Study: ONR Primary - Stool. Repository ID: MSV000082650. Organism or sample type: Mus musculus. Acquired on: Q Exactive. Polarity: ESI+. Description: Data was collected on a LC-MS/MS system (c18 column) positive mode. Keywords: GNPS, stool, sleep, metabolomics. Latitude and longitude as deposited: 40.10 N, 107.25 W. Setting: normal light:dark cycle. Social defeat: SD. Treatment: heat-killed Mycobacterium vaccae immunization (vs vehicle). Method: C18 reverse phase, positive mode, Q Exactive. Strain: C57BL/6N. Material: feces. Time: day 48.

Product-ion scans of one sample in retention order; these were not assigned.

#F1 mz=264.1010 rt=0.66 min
m/z 127.0869: 0.09
m/z 182.1291: 1.00
m/z 264.1001: 0.39

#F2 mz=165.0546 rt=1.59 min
m/z 120.0809: 0.06
m/z 123.0440: 0.11
m/z 142.9669: 0.11
m/z 147.0438: 0.03
m/z 165.0546: 1.00

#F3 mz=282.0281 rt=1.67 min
m/z 54.0568: 0.05
m/z 108.0899: 0.05
m/z 238.0393: 0.11
m/z 264.0175: 1.00
m/z 282.0281: 0.98

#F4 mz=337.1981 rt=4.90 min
m/z 85.0285: 0.04
m/z 107.9856: 0.03
m/z 165.8279: 0.05
m/z 209.1324: 0.18
m/z 337.1995: 1.00

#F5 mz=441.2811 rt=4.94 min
m/z 81.0701: 0.06
m/z 85.0284: 0.10
m/z 95.0853: 0.10
m/z 109.1011: 0.09
m/z 111.0800: 0.06
m/z 121.1014: 0.06
m/z 147.1161: 0.07
m/z 208.0017: 0.11
m/z 217.1959: 0.07
m/z 232.7688: 0.06
m/z 299.2572: 0.08
m/z 441.2808: 1.00

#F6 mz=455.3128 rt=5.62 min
m/z 60.9534: 0.08
m/z 66.0499: 0.07
m/z 71.1039: 0.07
m/z 93.0699: 0.08
m/z 95.0855: 0.15
m/z 101.9069: 0.09
m/z 107.0854: 0.07
m/z 119.0857: 0.09
m/z 121.1015: 0.24
m/z 133.1011: 0.10
m/z 135.1166: 0.08
m/z 147.1159: 0.09
m/z 159.1167: 0.11
m/z 175.1481: 0.14
m/z 246.2521: 0.07
m/z 404.8457: 0.08
m/z 455.3084: 1.00

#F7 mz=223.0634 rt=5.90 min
m/z 123.9387: 0.28
m/z 155.9747: 0.39
m/z 223.0627: 1.00

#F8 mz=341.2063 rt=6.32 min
m/z 62.9822: 0.11
m/z 66.9588: 0.04
m/z 68.0941: 0.06
m/z 73.0093: 0.05
m/z 75.0234: 0.05
m/z 75.9624: 0.05
m/z 86.0968: 0.06
m/z 193.8739: 0.06
m/z 281.1399: 0.06
m/z 323.1972: 0.10
m/z 341.2064: 1.00

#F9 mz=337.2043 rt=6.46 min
m/z 95.0859: 0.06
m/z 185.9613: 0.05
m/z 215.1423: 0.04
m/z 319.1947: 0.28
m/z 337.2048: 1.00

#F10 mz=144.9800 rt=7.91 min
m/z 62.9295: 0.19
m/z 103.9555: 0.14
m/z 121.9661: 1.00
m/z 144.9821: 0.03

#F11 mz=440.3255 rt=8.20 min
m/z 105.9648: 0.03
m/z 158.0335: 0.23
m/z 305.2815: 0.05
m/z 440.3257: 1.00

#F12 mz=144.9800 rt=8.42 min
m/z 62.9294: 0.19
m/z 103.9555: 0.15
m/z 121.9661: 1.00
m/z 144.9820: 0.03

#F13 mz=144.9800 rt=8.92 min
m/z 62.9294: 0.19
m/z 103.9555: 0.15
m/z 121.9661: 1.00
m/z 144.9821: 0.03

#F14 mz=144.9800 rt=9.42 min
m/z 62.9294: 0.20
m/z 103.9555: 0.12
m/z 121.9661: 1.00

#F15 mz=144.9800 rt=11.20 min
m/z 62.9294: 0.21
m/z 103.9556: 0.15
m/z 121.9661: 1.00

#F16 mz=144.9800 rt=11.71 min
m/z 62.9294: 0.21
m/z 103.9555: 0.15
m/z 121.9661: 1.00
m/z 144.9819: 0.03

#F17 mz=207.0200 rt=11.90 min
m/z 115.9640: 1.00
m/z 116.9721: 0.05
m/z 124.0867: 0.05
m/z 133.9745: 0.31
m/z 148.0865: 0.04
m/z 156.9906: 0.04
m/z 165.1134: 0.08
m/z 165.9911: 0.08
m/z 184.0014: 0.12

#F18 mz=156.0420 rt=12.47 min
m/z 72.9374: 0.44
m/z 74.0967: 0.11
m/z 77.0701: 0.04
m/z 90.9473: 0.08
m/z 113.9636: 0.45
m/z 114.9656: 0.08
m/z 115.9641: 0.06
m/z 130.0632: 0.07
m/z 131.9744: 0.10
m/z 132.9585: 0.10
m/z 133.9738: 0.05
m/z 142.9671: 0.19
m/z 156.0423: 1.00
